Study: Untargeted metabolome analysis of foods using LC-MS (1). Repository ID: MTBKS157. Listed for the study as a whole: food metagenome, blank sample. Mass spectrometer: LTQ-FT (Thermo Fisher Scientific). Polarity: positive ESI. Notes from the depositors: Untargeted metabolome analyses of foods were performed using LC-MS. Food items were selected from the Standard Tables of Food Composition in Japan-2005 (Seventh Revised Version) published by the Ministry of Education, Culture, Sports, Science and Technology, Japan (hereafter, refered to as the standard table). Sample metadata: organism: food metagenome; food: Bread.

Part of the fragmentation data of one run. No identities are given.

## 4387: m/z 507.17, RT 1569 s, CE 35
big peaks: 265.113, 460.829, 489.031 | mid-size peaks: 287.239, 358.931, 373.014, 386.232, 391.009, 394.850, 399.692, 419.365, 462.322, 490.150, 491.466, 493.687, 495.894, 498.026 | small peaks: 246.776, 255.009, 268.897, 282.903, 345.284, 393.414, 416.418, 417.505, 442.420, 448.083, 469.407

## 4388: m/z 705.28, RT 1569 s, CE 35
big peaks: 687.346 | mid-size peaks: 368.236, 426.327, 444.315, 483.171, 489.146, 507.443, 522.246, 540.385, 558.549, 668.573 | small peaks: 283.997, 374.263, 396.213, 425.176, 431.278, 471.339, 482.468, 496.446, 574.333, 618.371, 643.271, 660.065, 669.280

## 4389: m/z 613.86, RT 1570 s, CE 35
big peaks: 416.240, 549.359, 579.100, 596.478 | mid-size peaks: 595.434

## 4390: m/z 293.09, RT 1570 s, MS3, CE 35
big peaks: 275.018 | small peaks: 166.946

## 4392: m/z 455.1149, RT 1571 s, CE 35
big peaks: 293.066 | mid-size peaks: 275.140, 329.202

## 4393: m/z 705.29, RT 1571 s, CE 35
big peaks: 368.339, 540.445, 687.348 | mid-size peaks: 351.192, 360.159, 406.937, 432.386, 444.331, 457.273, 465.365, 471.127, 483.280, 489.261, 507.316, 522.162, 558.178, 574.108, 600.218, 608.322, 640.130, 652.741, 669.358 | small peaks: 238.206, 262.147, 370.290, 377.675, 416.457, 439.291, 441.417, 456.255, 482.214, 501.082, 556.367, 576.316, 624.927, 684.519

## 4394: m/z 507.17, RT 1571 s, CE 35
big peaks: 265.038, 271.988, 442.359, 489.315, 499.031 | mid-size peaks: 365.113, 416.997, 443.462, 448.315, 462.270, 470.164, 479.494, 488.056, 493.439

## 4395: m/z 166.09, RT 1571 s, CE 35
big peaks: 119.968 | mid-size peaks: 148.962

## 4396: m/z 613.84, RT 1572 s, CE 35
big peaks: 371.988, 402.366, 452.272, 457.018, 492.216, 532.250, 534.341, 549.278, 566.283, 570.612, 577.152, 596.283, 603.324 | mid-size peaks: 270.198, 352.738, 450.210, 475.057, 484.249, 505.324, 514.979, 516.319, 523.619, 529.141, 559.893, 567.048, 573.867, 594.923, 597.584, 598.842 | small peaks: 405.034, 406.884, 506.297

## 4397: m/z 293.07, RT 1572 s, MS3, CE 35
big peaks: 275.063

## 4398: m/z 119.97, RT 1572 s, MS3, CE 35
big peaks: 92.974, 102.922

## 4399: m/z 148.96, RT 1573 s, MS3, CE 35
big peaks: 130.943 | mid-size peaks: 101.642

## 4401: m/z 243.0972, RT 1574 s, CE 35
big peaks: 126.913, 224.943 | mid-size peaks: 98.862, 116.899 | small peaks: 80.951, 207.077

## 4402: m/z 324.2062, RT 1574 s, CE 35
big peaks: 268.161

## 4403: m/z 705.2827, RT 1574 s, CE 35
big peaks: 393.094, 400.129, 425.958, 444.362, 450.413, 501.400, 540.217, 687.250 | mid-size peaks: 236.796, 261.987, 303.261, 350.337, 368.416, 390.240, 396.490, 465.089, 483.134, 507.208, 574.542, 576.237, 590.422, 600.289, 618.247, 639.380, 643.358, 660.682, 661.696

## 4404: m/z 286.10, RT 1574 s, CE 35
big peaks: 153.930

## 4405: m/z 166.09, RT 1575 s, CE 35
big peaks: 119.958 | mid-size peaks: 148.981

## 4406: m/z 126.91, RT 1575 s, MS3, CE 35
big peaks: 109.781, 117.542

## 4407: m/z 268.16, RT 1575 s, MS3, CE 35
big peaks: 212.047 | small peaks: 252.177

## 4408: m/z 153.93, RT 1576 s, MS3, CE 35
big peaks: 111.976 | small peaks: 113.070

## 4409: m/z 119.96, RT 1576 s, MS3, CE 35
big peaks: 92.918, 103.007 | small peaks: 91.223

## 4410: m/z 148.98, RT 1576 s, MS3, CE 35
big peaks: 130.915

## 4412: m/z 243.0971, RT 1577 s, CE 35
big peaks: 127.000, 224.979 | mid-size peaks: 80.888, 98.918, 117.000 | small peaks: 206.871

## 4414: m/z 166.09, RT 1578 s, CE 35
big peaks: 119.949 | mid-size peaks: 148.896

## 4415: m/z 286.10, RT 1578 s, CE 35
big peaks: 154.052

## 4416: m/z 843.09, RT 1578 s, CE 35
big peaks: 465.364, 519.365, 693.929, 703.814, 751.301, 769.048, 779.071, 824.781 | mid-size peaks: 561.396

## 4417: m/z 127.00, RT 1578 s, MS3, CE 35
big peaks: 84.102, 110.114

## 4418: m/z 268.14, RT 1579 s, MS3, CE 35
big peaks: 212.069 | small peaks: 252.165

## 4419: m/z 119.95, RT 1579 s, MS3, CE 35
big peaks: 92.976, 102.957 | mid-size peaks: 91.136

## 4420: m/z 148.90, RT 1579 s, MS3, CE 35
big peaks: 131.042
